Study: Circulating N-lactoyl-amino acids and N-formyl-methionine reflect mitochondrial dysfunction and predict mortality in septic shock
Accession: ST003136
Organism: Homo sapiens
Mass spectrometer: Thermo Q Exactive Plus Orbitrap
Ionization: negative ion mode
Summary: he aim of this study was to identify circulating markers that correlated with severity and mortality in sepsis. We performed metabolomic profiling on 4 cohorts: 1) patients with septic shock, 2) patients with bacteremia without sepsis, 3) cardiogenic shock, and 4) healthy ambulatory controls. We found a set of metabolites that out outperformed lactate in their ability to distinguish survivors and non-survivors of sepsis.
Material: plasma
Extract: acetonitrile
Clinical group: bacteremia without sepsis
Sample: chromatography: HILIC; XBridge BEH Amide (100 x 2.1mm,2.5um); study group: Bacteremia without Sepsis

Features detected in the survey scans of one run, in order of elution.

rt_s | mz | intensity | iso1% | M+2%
159 | 243.081 | 4.5e4 | - | -
159 | 122.968 | 4.1e4 | - | -
159 | 137.987 | 3.6e4 | - | -
159 | 562.302 | 3.5e4 | - | -
159 | 470.175 | 3.2e4 | - | -
161 | 244.119 | 2.4e5 | - | -
161 | 197.032 | 1.8e5 | - | -
161 | 89.990 | 1.1e5 | - | -
161 | 165.078 | 1.1e5 | - | -
161 | 86.982 | 9.9e4 | - | -
161 | 87.005 | 9.9e4 | - | -
161 | 144.111 | 8.7e4 | - | -
161 | 268.067 | 4.5e4 | - | -
161 | 89.035 | 4.2e4 | - | -
161 | 580.313 | 3.4e4 | - | -
162 | 213.017 | 6.0e5 | 8 | 39
162 | 219.037 | 4.7e5 | - | -
162 | 71.050 | 1.6e5 | - | -
162 | 221.034 | 1.6e5 | - | -
162 | 210.044 | 1.4e5 | - | -
162 | 90.048 | 1.0e5 | - | -
162 | 105.019 | 5.7e4 | - | -
162 | 151.024 | 5.6e4 | - | -
162 | 130.957 | 5.4e4 | - | -
162 | 265.056 | 5.0e4 | - | -
162 | 228.028 | 4.3e4 | - | -
162 | 217.965 | 4.2e4 | - | -
162 | 151.997 | 3.9e4 | - | -
162 | 214.955 | 3.4e4 | - | -
163 | 190.994 | 1.5e5 | - | -
163 | 194.004 | 1.3e5 | - | -
163 | 270.154 | 7.5e4 | - | -
163 | 148.983 | 6.5e4 | - | -
163 | 226.996 | 6.1e4 | - | -
163 | 243.064 | 3.9e4 | - | -
163 | 166.027 | 3.7e4 | - | -
163 | 346.223 | 3.5e4 | - | -
163 | 277.986 | 3.4e4 | - | -
163 | 143.916 | 3.4e4 | - | -
163 | 126.056 | 3.1e4 | - | -
